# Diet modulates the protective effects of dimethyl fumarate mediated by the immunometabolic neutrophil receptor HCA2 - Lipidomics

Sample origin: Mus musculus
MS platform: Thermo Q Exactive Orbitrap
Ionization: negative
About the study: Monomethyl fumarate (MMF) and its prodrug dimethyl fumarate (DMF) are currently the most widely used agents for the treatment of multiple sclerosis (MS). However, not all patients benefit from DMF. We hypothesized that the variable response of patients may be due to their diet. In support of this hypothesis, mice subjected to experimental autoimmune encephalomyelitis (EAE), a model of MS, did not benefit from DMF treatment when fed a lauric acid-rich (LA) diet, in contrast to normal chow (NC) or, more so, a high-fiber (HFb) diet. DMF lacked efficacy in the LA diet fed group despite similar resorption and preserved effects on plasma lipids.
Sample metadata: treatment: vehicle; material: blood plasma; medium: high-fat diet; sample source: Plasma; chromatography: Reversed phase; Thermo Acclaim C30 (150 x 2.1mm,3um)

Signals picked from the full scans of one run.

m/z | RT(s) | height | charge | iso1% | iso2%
1379.628 | 1006 | 7.9e4 | - | - | -
967.690 | 1006 | 7.1e4 | - | - | -
1531.535 | 1006 | 6.7e4 | - | - | -
1261.595 | 1006 | 6.4e4 | - | - | -
1329.583 | 1006 | 6.4e4 | - | - | -
1271.605 | 1006 | 5.9e4 | - | - | -
873.709 | 1009 | 6.7e5 | 1 | 68 | -
941.697 | 1009 | 5.4e5 | 1 | 63 | 17
859.606 | 1009 | 4.3e5 | - | - | -
1077.671 | 1009 | 3.5e5 | 1 | 68 | -
745.613 | 1009 | 3.3e5 | - | - | -
850.667 | 1009 | 3.3e5 | 1 | 79 | 32
1141.597 | 1009 | 3.1e5 | 1 | 56 | 23
1012.657 | 1009 | 2.6e5 | 1 | 51 | -
859.623 | 1009 | 2.6e5 | - | - | -
1121.612 | 1009 | 2.4e5 | 1 | 59 | 49
1189.601 | 1009 | 2.4e5 | 1 | 52 | 42
2218.276 | 1009 | 2.3e5 | 1 | 108 | 77
1027.604 | 1009 | 2.2e5 | - | - | -
2829.996 | 1009 | 1.8e5 | - | - | -
2831.993 | 1009 | 1.5e5 | - | - | -
686.426 | 1009 | 1.5e5 | - | - | -
2693.018 | 1009 | 1.5e5 | - | - | -
859.803 | 1009 | 1.4e5 | - | - | -
2028.323 | 1009 | 1.4e5 | 1 | 98 | -
1004.616 | 1009 | 1.3e5 | - | - | -
989.649 | 1009 | 1.2e5 | - | - | -
859.581 | 1009 | 1.2e5 | - | - | -
1010.827 | 1009 | 1.1e5 | - | - | -
1345.558 | 1009 | 1.0e5 | - | - | -
1868.311 | 1009 | 1.0e5 | 1 | 127 | -
2073.272 | 1009 | 1.0e5 | - | - | -
1175.670 | 1009 | 1.0e5 | 1 | 72 | -
959.614 | 1009 | 9.8e4 | - | - | -
1022.759 | 1009 | 8.3e4 | - | - | -
658.394 | 1009 | 8.2e4 | - | - | -
2086.310 | 1009 | 8.0e4 | - | - | -
1621.570 | 1009 | 7.8e4 | 1 | 68 | -
948.708 | 1009 | 7.6e4 | - | - | -
2232.279 | 1009 | 7.4e4 | 1 | 167 | 83
1892.351 | 1009 | 7.4e4 | 1 | 167 | -
2140.267 | 1009 | 7.0e4 | 1 | 112 | -
1243.843 | 1009 | 6.7e4 | - | - | -
1291.587 | 1009 | 6.2e4 | - | - | -
1072.605 | 1009 | 5.9e4 | - | - | -
890.679 | 1009 | 4.8e4 | - | - | -
495.479 | 1009 | 4.1e4 | - | - | -
1268.619 | 1011 | 6.6e5 | 1 | 37 | -
1336.607 | 1011 | 4.7e5 | 1 | 39 | -
1471.578 | 1011 | 4.2e5 | 1 | 60 | 24
1189.766 | 1011 | 3.0e5 | 1 | 83 | -
888.670 | 1011 | 2.2e5 | - | - | -
1257.588 | 1011 | 2.2e5 | 1 | 51 | 46
1417.608 | 1011 | 2.2e5 | 1 | 59 | -
1148.627 | 1011 | 1.9e5 | 1 | 78 | -
682.637 | 1011 | 1.7e5 | - | - | -
1216.617 | 1011 | 1.5e5 | - | - | -
1553.582 | 1011 | 1.3e5 | 1 | 71 | -
1284.603 | 1011 | 1.3e5 | 1 | 81 | -
1326.576 | 1011 | 1.2e5 | - | - | -
1107.682 | 1011 | 9.9e4 | 1 | 68 | -
1311.642 | 1011 | 8.8e4 | - | - | -
1461.550 | 1011 | 8.3e4 | - | - | -
1353.595 | 1011 | 7.6e4 | - | - | -
1488.568 | 1011 | 7.1e4 | - | - | -
1463.550 | 1011 | 7.1e4 | - | - | -
1079.627 | 1011 | 6.3e4 | - | - | -
1407.579 | 1011 | 6.2e4 | - | - | -
1539.567 | 1014 | 2.6e5 | 1 | 57 | 28
1607.555 | 1014 | 1.6e5 | 1 | 75 | 41
1485.595 | 1014 | 1.5e5 | 1 | 74 | -
1008.741 | 1014 | 1.3e5 | 1 | 79 | -
1393.563 | 1014 | 1.1e5 | 1 | 87 | 73
2080.304 | 1014 | 9.5e4 | - | - | -
1034.757 | 1014 | 7.1e4 | - | - | -
992.666 | 1016 | 6.7e5 | 1 | 60 | 17
784.624 | 1016 | 5.2e5 | 1 | 54 | 17
1104.868 | 1016 | 4.6e5 | - | - | -
870.704 | 1016 | 3.7e5 | 1 | 49 | -
1739.368 | 1016 | 2.5e5 | - | - | -
1807.352 | 1016 | 2.1e5 | - | - | -
1060.652 | 1016 | 1.9e5 | 1 | 64 | 34
1875.342 | 1016 | 1.6e5 | 1 | 112 | -
1106.876 | 1016 | 1.6e5 | 1 | 48 | -
1943.323 | 1016 | 1.5e5 | - | - | -
1128.641 | 1016 | 1.3e5 | 1 | 51 | -
2011.315 | 1016 | 1.3e5 | 1 | 105 | -
974.588 | 1016 | 1.2e5 | 1 | 59 | -
938.632 | 1016 | 1.2e5 | - | - | -
972.590 | 1016 | 1.1e5 | 1 | 60 | -
852.613 | 1016 | 1.1e5 | 1 | 60 | -
970.670 | 1016 | 9.8e4 | 1 | 74 | -
910.610 | 1016 | 9.4e4 | - | - | -
933.716 | 1016 | 9.4e4 | - | - | -
1675.547 | 1016 | 9.0e4 | - | - | -
914.648 | 1016 | 8.7e4 | 1 | 56 | -
982.635 | 1016 | 8.5e4 | - | - | -
857.779 | 1016 | 8.1e4 | - | - | -
886.710 | 1016 | 7.5e4 | - | - | -
968.702 | 1016 | 6.2e4 | - | - | -
857.608 | 1016 | 5.7e4 | - | - | -
955.608 | 1016 | 5.5e4 | - | - | -
988.588 | 1016 | 4.6e4 | - | - | -
888.716 | 1016 | 3.5e4 | - | - | -
1171.784 | 1018 | 1.8e5 | 1 | 65 | 28
1196.630 | 1018 | 8.9e4 | - | - | -
878.671 | 1018 | 5.6e4 | - | - | -
984.744 | 1020 | 1.5e5 | 1 | 61 | -
1058.758 | 1020 | 7.6e4 | 1 | 66 | -
736.649 | 1020 | 7.4e4 | - | - | -
808.521 | 1020 | 3.7e4 | - | - | -
1211.646 | 1020 | 3.3e4 | - | - | -
694.638 | 1022 | 7.2e5 | 1 | 45 | 10
646.616 | 1022 | 6.8e5 | 1 | 47 | -
648.632 | 1022 | 4.1e5 | 1 | 49 | 15
709.613 | 1022 | 3.4e5 | 1 | 46 | -
682.593 | 1022 | 3.2e5 | - | - | -
684.612 | 1022 | 1.5e5 | - | - | -
1006.678 | 1022 | 1.3e5 | 1 | 66 | -
712.629 | 1022 | 8.1e4 | - | - | -
1074.667 | 1022 | 7.2e4 | 1 | 67 | -
1142.656 | 1022 | 6.1e4 | 1 | 84 | -
938.691 | 1024 | 6.1e5 | 1 | 58 | 20
976.739 | 1025 | 5.6e4 | 1 | 49 | -
1210.646 | 1025 | 4.0e4 | - | - | -
1278.632 | 1025 | 3.3e4 | 1 | 78 | -
780.596 | 1027 | 2.0e5 | 1 | 48 | 20
998.764 | 1027 | 1.3e5 | 1 | 58 | -
1147.785 | 1027 | 1.3e5 | 1 | 62 | -
738.666 | 1027 | 4.8e4 | - | - | -
1066.752 | 1027 | 4.5e4 | 1 | 74 | -
1057.751 | 1027 | 3.5e4 | - | - | -
911.646 | 1029 | 3.9e4 | 1 | 63 | -
834.643 | 1030 | 5.8e4 | 1 | 60 | -
670.596 | 1030 | 5.1e4 | - | - | -
1002.755 | 1030 | 4.2e4 | 1 | 57 | -
668.624 | 1032 | 5.2e5 | 1 | 46 | 11
622.618 | 1032 | 3.1e5 | 1 | 42 | 10
685.615 | 1032 | 1.8e5 | 1 | 45 | 11
658.596 | 1032 | 1.5e5 | 1 | 42 | 35
706.640 | 1032 | 1.2e5 | 1 | 47 | -
810.643 | 1032 | 8.1e4 | 1 | 55 | -
660.633 | 1032 | 6.4e4 | - | - | -
696.611 | 1032 | 3.9e4 | - | - | -
723.631 | 1032 | 3.7e4 | - | - | -
836.658 | 1033 | 5.0e4 | 1 | 55 | -
844.647 | 1035 | 3.8e4 | - | - | -
982.678 | 1037 | 1.0e5 | 1 | 61 | 20
1118.654 | 1037 | 5.3e4 | 1 | 55 | -
744.610 | 1037 | 4.5e4 | - | - | -
1034.761 | 1037 | 4.4e4 | - | - | -
1186.641 | 1037 | 4.2e4 | 1 | 66 | -
950.726 | 1037 | 3.4e4 | - | - | -
914.691 | 1039 | 5.0e5 | 1 | 65 | 20
756.594 | 1039 | 6.2e4 | 1 | 51 | -
998.689 | 1039 | 4.8e4 | - | - | -
1254.625 | 1039 | 3.6e4 | 1 | 57 | -
984.747 | 1041 | 4.3e5 | 1 | 67 | -
677.554 | 1041 | 4.2e5 | 1 | 44 | 13
555.480 | 1041 | 1.3e5 | 1 | 40 | -
1052.733 | 1041 | 9.2e4 | 1 | 63 | -
863.716 | 1041 | 7.6e4 | 1 | 24 | -
1050.666 | 1041 | 6.9e4 | 1 | 56 | -
780.636 | 1041 | 5.1e4 | - | - | -
1120.722 | 1041 | 4.9e4 | 1 | 67 | -
812.702 | 1041 | 4.8e4 | - | - | -
826.631 | 1041 | 3.6e4 | - | - | -
702.620 | 1042 | 3.6e5 | 1 | 50 | 35
729.640 | 1042 | 2.1e5 | 1 | 53 | 13
858.712 | 1042 | 1.1e5 | - | - | -
822.641 | 1042 | 5.2e4 | 1 | 45 | -
756.675 | 1042 | 4.1e4 | 1 | 47 | -
1084.774 | 1042 | 3.9e4 | 1 | 85 | -
802.690 | 1042 | 3.8e4 | - | - | -
1188.707 | 1042 | 3.6e4 | 1 | 74 | -
894.663 | 1042 | 3.2e4 | 1 | 53 | -
1010.763 | 1045 | 2.4e5 | 1 | 71 | -
724.650 | 1045 | 1.1e5 | 1 | 45 | 20
798.520 | 1045 | 8.4e4 | 1 | 45 | 29
762.530 | 1045 | 7.8e4 | 1 | 40 | -
796.523 | 1045 | 7.5e4 | - | - | -
794.600 | 1045 | 6.4e4 | 1 | 78 | -
769.511 | 1045 | 4.9e4 | 1 | 62 | -
928.801 | 1045 | 4.5e4 | - | - | -
1197.801 | 1045 | 3.4e4 | 1 | 94 | -
749.612 | 1045 | 3.3e4 | - | - | -
714.544 | 1045 | 3.2e4 | - | - | -
779.540 | 1046 | 7.7e4 | 1 | 41 | -
1078.751 | 1046 | 5.2e4 | 1 | 65 | -
762.562 | 1046 | 4.6e4 | - | - | -
664.629 | 1046 | 4.1e4 | 1 | 56 | -
716.542 | 1046 | 3.2e4 | - | - | -
873.713 | 1049 | 7.1e5 | 1 | 58 | 17
942.705 | 1049 | 1.1e5 | 1 | 30 | -
813.691 | 1049 | 6.7e4 | 1 | 57 | -
1033.754 | 1049 | 4.5e4 | - | - | -
1028.778 | 1049 | 4.0e4 | 1 | 66 | -
964.709 | 1051 | 3.5e4 | 1 | 65 | -
836.660 | 1052 | 5.2e4 | 1 | 58 | -
870.710 | 1054 | 2.8e5 | 1 | 56 | 16
824.704 | 1054 | 9.2e4 | 1 | 56 | 19
887.697 | 1054 | 3.9e4 | 1 | 49 | -
1191.789 | 1055 | 9.7e4 | 1 | 68 | -
784.627 | 1055 | 4.6e4 | 1 | 55 | -
983.786 | 1055 | 3.5e4 | - | - | -
1096.724 | 1057 | 9.5e4 | 1 | 64 | 25
1164.711 | 1057 | 8.0e4 | 1 | 64 | -
1300.686 | 1057 | 5.5e4 | 1 | 69 | 26
1028.737 | 1058 | 1.9e5 | 1 | 66 | 25
812.660 | 1058 | 9.9e4 | 1 | 36 | -
1232.697 | 1058 | 6.0e4 | 1 | 72 | -
1123.789 | 1060 | 1.4e5 | 1 | 79 | 33
678.645 | 1060 | 1.1e5 | 1 | 44 | -
900.713 | 1060 | 1.1e5 | 1 | 58 | -
1122.737 | 1060 | 6.0e4 | - | - | -
1190.725 | 1060 | 4.9e4 | - | - | -
1009.754 | 1060 | 4.9e4 | - | - | -
1258.712 | 1060 | 3.8e4 | - | - | -
651.541 | 1060 | 3.8e4 | 1 | 48 | -
1368.673 | 1060 | 3.7e4 | 1 | 86 | 40
986.765 | 1061 | 5.7e5 | 1 | 63 | -
1048.767 | 1061 | 1.2e5 | 1 | 64 | -
1054.750 | 1061 | 1.1e5 | 1 | 72 | -
1060.778 | 1061 | 7.2e4 | 1 | 62 | -
1070.747 | 1061 | 3.4e4 | 1 | 78 | -
1326.702 | 1061 | 3.2e4 | - | - | -
834.645 | 1063 | 1.1e5 | 1 | 51 | -
1009.804 | 1063 | 7.3e4 | 1 | 58 | 22
1059.769 | 1063 | 5.0e4 | - | - | -
982.800 | 1067 | 1.1e5 | 1 | 61 | 24
1149.805 | 1067 | 7.4e4 | 1 | 76 | -
720.657 | 1067 | 4.6e4 | 1 | 56 | -
682.640 | 1068 | 1.7e5 | 1 | 52 | 11
786.644 | 1068 | 1.6e5 | 1 | 51 | 14
636.634 | 1068 | 1.0e5 | 1 | 42 | -
652.630 | 1068 | 9.5e4 | 1 | 46 | -
699.631 | 1068 | 5.7e4 | 1 | 56 | -
672.612 | 1068 | 4.9e4 | 1 | 50 | 47
669.620 | 1068 | 4.1e4 | 1 | 49 | -
854.632 | 1068 | 3.5e4 | 1 | 54 | -
936.749 | 1070 | 9.3e4 | 1 | 63 | 19
963.766 | 1072 | 6.5e4 | - | - | -
1008.815 | 1072 | 3.4e4 | - | - | -
1036.778 | 1073 | 7.8e4 | 1 | 74 | -
1035.767 | 1073 | 4.0e4 | - | - | -
1054.743 | 1076 | 1.0e5 | - | - | -
680.659 | 1076 | 8.9e4 | 1 | 53 | -
726.665 | 1076 | 8.0e4 | 1 | 60 | -
1024.767 | 1076 | 6.6e4 | - | - | -
1326.696 | 1076 | 5.1e4 | 1 | 49 | -
904.645 | 1076 | 4.8e4 | 1 | 68 | -
966.721 | 1076 | 4.1e4 | 1 | 73 | -
1062.791 | 1076 | 3.9e4 | 1 | 64 | -
1190.720 | 1076 | 3.7e4 | 1 | 110 | -
972.631 | 1076 | 3.5e4 | - | - | -
1123.736 | 1076 | 3.3e4 | - | - | -
738.663 | 1078 | 3.4e5 | 1 | 51 | 12
808.615 | 1078 | 2.1e5 | 1 | 64 | 19
836.656 | 1078 | 1.9e5 | 1 | 55 | 15
942.813 | 1078 | 1.9e5 | 1 | 67 | 29
874.693 | 1078 | 1.3e5 | 1 | 58 | 21
728.558 | 1078 | 1.2e5 | 1 | 43 | 89
731.557 | 1078 | 9.2e4 | 1 | 39 | -
1259.711 | 1078 | 3.8e4 | - | - | -
1284.728 | 1078 | 3.7e4 | - | - | -
707.614 | 1078 | 3.6e4 | - | - | -
497.168 | 1078 | 3.4e4 | - | - | -
1024.857 | 1078 | 3.3e4 | - | - | -
964.771 | 1078 | 3.2e4 | - | - | -
1214.802 | 1078 | 3.1e4 | - | - | -
793.554 | 1080 | 7.5e5 | 1 | 51 | 15
783.525 | 1080 | 4.8e5 | 1 | 43 | 29
1012.776 | 1080 | 3.3e5 | - | - | -
1344.273 | 1080 | 2.7e5 | 1 | 104 | 41
762.624 | 1080 | 2.6e5 | 1 | 45 | 16
812.534 | 1080 | 2.4e5 | 1 | 43 | 41
1334.245 | 1080 | 2.3e5 | 1 | 108 | 72
708.652 | 1080 | 2.2e5 | 1 | 54 | 27
776.544 | 1080 | 2.0e5 | 1 | 49 | -
776.575 | 1080 | 1.3e5 | 1 | 41 | 54
807.570 | 1080 | 9.1e4 | - | - | -
1351.178 | 1080 | 9.0e4 | 1 | 88 | -
658.395 | 1080 | 8.8e4 | - | - | -
686.426 | 1080 | 8.5e4 | 1 | 56 | -
676.398 | 1080 | 8.3e4 | - | - | -
771.665 | 1080 | 7.8e4 | 1 | 54 | -
648.367 | 1080 | 7.2e4 | - | - | -
714.459 | 1080 | 6.8e4 | - | - | -
392.390 | 1080 | 6.1e4 | - | - | -
704.429 | 1080 | 4.8e4 | - | - | -
1086.787 | 1080 | 4.1e4 | - | - | -
1081.766 | 1080 | 4.0e4 | - | - | -
848.679 | 1080 | 3.6e4 | - | - | -
810.536 | 1081 | 2.1e5 | 1 | 67 | -
1004.771 | 1081 | 1.3e5 | 1 | 58 | 29
1074.775 | 1081 | 4.8e4 | 1 | 59 | -
1085.783 | 1081 | 3.2e4 | - | - | -
924.710 | 1083 | 1.2e5 | 1 | 65 | 32
1087.792 | 1083 | 4.7e4 | - | - | -
904.877 | 1083 | 3.5e4 | - | - | -
887.727 | 1084 | 1.1e5 | 1 | 56 | 25
838.717 | 1084 | 4.4e4 | 1 | 38 | -
955.715 | 1084 | 3.2e4 | 1 | 57 | -
884.724 | 1085 | 1.0e5 | 1 | 63 | -
974.762 | 1085 | 4.5e4 | 1 | 63 | 70
812.658 | 1087 | 7.0e4 | 1 | 59 | -
1030.788 | 1087 | 4.4e4 | 1 | 65 | -
890.691 | 1089 | 1.4e5 | 1 | 53 | 14
984.695 | 1090 | 3.3e4 | - | - | -
1172.853 | 1090 | 3.1e4 | 1 | 88 | -
916.707 | 1092 | 1.6e5 | 1 | 61 | 18
980.776 | 1094 | 3.9e4 | 1 | 79 | -
1012.780 | 1095 | 5.5e5 | 1 | 65 | -
988.781 | 1095 | 4.6e5 | - | - | -
1080.766 | 1095 | 1.1e5 | 1 | 64 | -
1148.754 | 1095 | 6.3e4 | 1 | 61 | -
1284.727 | 1095 | 4.5e4 | 1 | 53 | -
1352.717 | 1095 | 3.2e4 | 1 | 62 | -
1216.741 | 1097 | 4.6e4 | 1 | 77 | -
939.676 | 1098 | 3.5e4 | - | - | -
1038.794 | 1100 | 1.4e5 | 1 | 73 | -
966.723 | 1100 | 4.7e4 | 1 | 61 | -
1011.769 | 1100 | 3.2e4 | - | - | -
650.649 | 1102 | 4.9e5 | 1 | 44 | 12
868.745 | 1102 | 3.0e5 | 1 | 57 | 18
686.626 | 1102 | 2.9e5 | 1 | 48 | 37
713.645 | 1102 | 2.7e5 | 1 | 54 | 13
858.717 | 1102 | 8.3e4 | - | - | -
885.735 | 1102 | 7.1e4 | 1 | 76 | -
666.644 | 1102 | 4.9e4 | 1 | 50 | -
1106.781 | 1102 | 3.9e4 | 1 | 60 | -
740.682 | 1103 | 9.4e4 | 1 | 51 | -
1148.855 | 1103 | 3.9e4 | 1 | 64 | -
856.610 | 1103 | 3.3e4 | 1 | 61 | -
1061.785 | 1103 | 3.3e4 | - | - | -
862.614 | 1106 | 1.3e5 | 1 | 66 | 19
694.675 | 1106 | 7.3e4 | 1 | 50 | -
879.604 | 1106 | 5.9e4 | 1 | 70 | -
1151.820 | 1107 | 1.2e5 | 1 | 66 | 25
986.802 | 1107 | 7.7e4 | 1 | 29 | -
773.650 | 1107 | 3.8e4 | - | - | -
985.800 | 1110 | 6.3e4 | - | - | -
708.655 | 1112 | 3.7e5 | 1 | 48 | 13
1056.767 | 1112 | 2.7e5 | 1 | 69 | 31
662.649 | 1112 | 2.1e5 | 1 | 45 | -
1011.819 | 1112 | 1.6e5 | 1 | 58 | 28
1124.754 | 1112 | 1.5e5 | 1 | 66 | 30
698.626 | 1112 | 1.3e5 | 1 | 44 | -
1192.741 | 1112 | 1.3e5 | 1 | 69 | 34
938.763 | 1112 | 1.2e5 | 1 | 62 | 21
725.645 | 1112 | 1.2e5 | 1 | 45 | -
1260.727 | 1112 | 9.8e4 | 1 | 76 | 36
1328.715 | 1112 | 7.5e4 | 1 | 76 | 49
1396.702 | 1112 | 6.5e4 | 1 | 64 | 45
1464.690 | 1112 | 5.5e4 | 1 | 80 | 36
1532.677 | 1112 | 4.5e4 | 1 | 83 | 48
1037.783 | 1112 | 4.4e4 | - | - | -
1079.805 | 1112 | 3.9e4 | 1 | 68 | -
1600.664 | 1112 | 3.1e4 | 1 | 81 | 57
1014.795 | 1114 | 3.8e5 | 1 | 66 | -
1082.781 | 1114 | 7.7e4 | 1 | 70 | -
1150.768 | 1114 | 5.0e4 | - | - | -
1026.778 | 1114 | 3.5e4 | 1 | 59 | 56
1218.753 | 1114 | 3.4e4 | 1 | 81 | -
844.745 | 1116 | 7.2e4 | 1 | 62 | -
1010.838 | 1119 | 1.2e5 | - | - | -
658.398 | 1119 | 7.4e4 | - | - | -
648.369 | 1119 | 6.8e4 | 1 | 44 | -
743.604 | 1121 | 7.1e4 | 1 | 50 | -
679.572 | 1121 | 5.8e4 | 1 | 48 | -
1037.836 | 1121 | 3.7e4 | 1 | 54 | -
964.780 | 1122 | 1.8e5 | 1 | 65 | 24
1032.765 | 1122 | 4.0e4 | 1 | 62 | 22
991.797 | 1124 | 1.2e5 | 1 | 37 | -
868.747 | 1126 | 7.0e4 | 1 | 56 | -
814.676 | 1129 | 3.3e4 | 1 | 45 | -
1032.813 | 1131 | 3.2e4 | 1 | 73 | -
680.662 | 1132 | 1.5e5 | 1 | 44 | 13
697.652 | 1132 | 5.4e4 | 1 | 50 | -
710.672 | 1132 | 3.8e4 | 1 | 54 | -
670.633 | 1132 | 3.6e4 | - | - | -
959.758 | 1135 | 3.4e4 | - | - | -
738.704 | 1138 | 4.1e4 | 1 | 47 | -
739.664 | 1140 | 3.8e4 | 1 | 41 | -
722.673 | 1142 | 1.1e5 | 1 | 50 | 14
676.666 | 1142 | 5.2e4 | 1 | 44 | -
712.644 | 1142 | 3.9e4 | 1 | 52 | -
1040.812 | 1143 | 2.0e5 | 1 | 69 | -
731.604 | 1143 | 5.8e4 | 1 | 55 | -
1152.787 | 1143 | 5.0e4 | - | - | -
1108.798 | 1143 | 4.5e4 | 1 | 66 | -
902.728 | 1145 | 4.3e4 | 1 | 55 | -
1176.886 | 1151 | 8.4e4 | 1 | 75 | 29
1012.731 | 1151 | 5.1e4 | 1 | 70 | -
820.745 | 1153 | 5.6e4 | - | - | -
1421.954 | 1153 | 3.3e4 | 1 | 89 | 47
1042.826 | 1154 | 1.4e5 | 1 | 61 | -
896.776 | 1154 | 5.2e4 | 1 | 64 | -
846.761 | 1154 | 5.2e4 | 1 | 50 | -
1016.811 | 1157 | 4.3e5 | 1 | 69 | -
